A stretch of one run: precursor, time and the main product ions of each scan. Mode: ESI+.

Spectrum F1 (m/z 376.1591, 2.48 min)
• 84.0657,4
• 86.0816,28
• 116.0505,85
• 117.0528,4
• 120.0602,100
• 121.0632,6
• 229.1152,10
• 233.1253,78
• 234.1285,9
• 261.1157,29
• 262.1173,5
• 315.1182,9

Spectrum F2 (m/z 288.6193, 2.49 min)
• 86.0785,29
• 110.0482,100
• 111.0503,5
• 116.0463,92
• 117.0493,5
• 138.0374,4
• 161.0756,5
• 178.0971,18
• 206.0859,3
• 223.1089,42
• 224.1133,6
• 251.0986,59
• 252.1008,7

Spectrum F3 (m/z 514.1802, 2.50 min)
• 116.0457,3
• 159.0433,7
• 173.0555,4
• 187.0323,6
• 229.1071,100
• 230.1099,13
• 270.0887,19
• 286.0794,4
• 328.1545,4

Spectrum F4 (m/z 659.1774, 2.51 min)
• 120.0513,6
• 143.0828,4
• 169.0563,3
• 171.0709,5
• 217.0803,21
• 218.0838,3
• 245.0537,100
• 246.0568,11
• 268.1005,10
• 387.1439,9
• 415.1325,16
• 416.1359,4
• 428.1530,5
• 429.1553,4
• 489.1138,59
• 490.1171,17
• 560.1332,4
• 657.1588,6
• 659.1774,25

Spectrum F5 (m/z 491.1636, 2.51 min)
• 120.0510,11
• 136.0423,21
• 199.0588,6
• 213.0711,9
• 217.0801,9
• 227.0469,6
• 229.0644,7
• 229.0986,100
• 230.1008,14
• 235.0858,12
• 245.0684,12
• 263.0745,6
• 344.0974,22
• 345.1000,4
• 374.0804,6

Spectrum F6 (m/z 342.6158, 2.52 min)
• 84.0232,9
• 86.0751,100
• 87.0789,5
• 102.0303,6
• 110.0432,7
• 112.0585,9
• 116.0422,9
• 118.0572,31
• 120.0529,6
• 127.0533,4
• 133.0282,10
• 142.0617,7
• 142.0860,17
• 156.0575,8
• 169.0667,8
• 183.1032,11
• 185.1200,18
• 186.0908,5
• 197.0794,32
• 199.1316,5
• 211.0901,10
• 213.0356,30
• 213.1081,16
• 214.0774,17
• 215.0852,23
• 225.0692,4
• 227.0863,5
• 229.0987,92
• 230.0570,30
• 230.0993,9
• 231.0789,7
• 231.1160,5
• 243.0747,62
• 244.0744,6
• 245.1247,5
• 251.0852,4

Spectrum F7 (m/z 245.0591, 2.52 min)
• 98.0322,4
• 103.0229,2
• 120.0463,41
• 121.0484,4
• 125.0357,2
• 126.0429,2
• 137.0306,2
• 148.0336,3
• 153.0223,4
• 154.0303,56
• 155.0328,4
• 172.0626,9
• 173.0662,2
• 217.0724,11
• 245.0586,100

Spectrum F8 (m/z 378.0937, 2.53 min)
• 86.0716,100
• 87.0303,7
• 110.0409,6
• 115.0536,7
• 116.0370,74
• 117.0398,8
• 120.0463,76
• 125.0346,7
• 131.0461,8
• 147.0343,15
• 157.0156,18
• 167.0350,16
• 173.0796,28
• 175.0203,20
• 183.0984,8
• 184.0558,12
• 194.0647,10
• 195.0204,8
• 201.0658,21
• 203.0114,15
• 211.0876,6
• 212.0421,60
• 227.0397,6
• 229.0897,73
• 233.0983,50
• 234.1013,16
• 244.0593,28
• 245.0615,8
• 261.0844,30
• 262.0904,6
• 263.0631,19
• 290.0664,6
• 309.0557,11
• 316.0645,8
• 325.0938,8
• 331.0827,9

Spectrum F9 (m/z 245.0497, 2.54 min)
• 86.0674,5
• 98.0263,2
• 103.0211,1
• 120.0419,28
• 121.0454,2
• 125.0302,2
• 131.0096,1
• 153.0190,2
• 154.0235,40
• 155.0239,2
• 172.0572,7
• 200.0416,2
• 217.0580,6
• 245.0499,100

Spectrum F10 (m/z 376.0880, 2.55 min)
• 120.0375,24
• 217.0560,19
• 229.0728,100
• 230.0756,11
• 245.0410,18
• 376.0881,30

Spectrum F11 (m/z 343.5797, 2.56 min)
• 84.0155,4
• 86.0659,19
• 112.0455,16
• 113.0299,5
• 116.0280,11
• 120.0376,17
• 127.0417,15
• 128.0609,3
• 132.0557,15
• 140.0335,4
• 140.0896,3
• 142.0466,34
• 155.0253,15
• 156.0374,16
• 157.0525,8
• 169.0475,26
• 172.0472,3
• 183.0457,12
• 183.0840,5
• 185.0978,4
• 186.0678,20
• 197.0304,9
• 197.0567,4
• 211.0322,3
• 214.0524,36
• 215.0545,4
• 217.0557,8
• 225.0745,3
• 229.0728,100
• 230.0759,17
• 311.0714,10

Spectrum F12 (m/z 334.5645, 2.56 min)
• 86.0648,56
• 87.0680,5
• 88.0064,6
• 110.0317,23
• 116.0283,23
• 120.0375,15
• 125.0249,7
• 130.0182,5
• 132.0530,10
• 136.0128,26
• 138.0170,8
• 139.0387,8
• 141.0519,9
• 143.0669,12
• 148.0089,15
• 150.0009,6
• 156.0457,17
• 164.0506,7
• 166.0008,6
• 166.0257,8
• 167.0247,10
• 184.0460,8
• 195.0058,7
• 201.0525,100
• 202.0557,6
• 204.0497,23
• 207.0403,7
• 209.0532,5
• 212.0265,37
• 223.0711,5
• 229.0717,48
• 230.0753,7
• 237.0535,14
• 239.0485,6
• 251.0590,9
• 309.0340,15

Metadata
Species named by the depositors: Homo sapiens
MS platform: maXis
Study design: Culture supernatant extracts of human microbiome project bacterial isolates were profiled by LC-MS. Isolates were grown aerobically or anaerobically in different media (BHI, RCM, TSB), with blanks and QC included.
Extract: SPE, 100% methanol elution
Method: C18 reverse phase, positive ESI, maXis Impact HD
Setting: anaerobic
Medium: tryptic soy broth
Strain: Bacteroides sp. 2 1 16
Material: culture supernatant
Title: HMP cultures full set
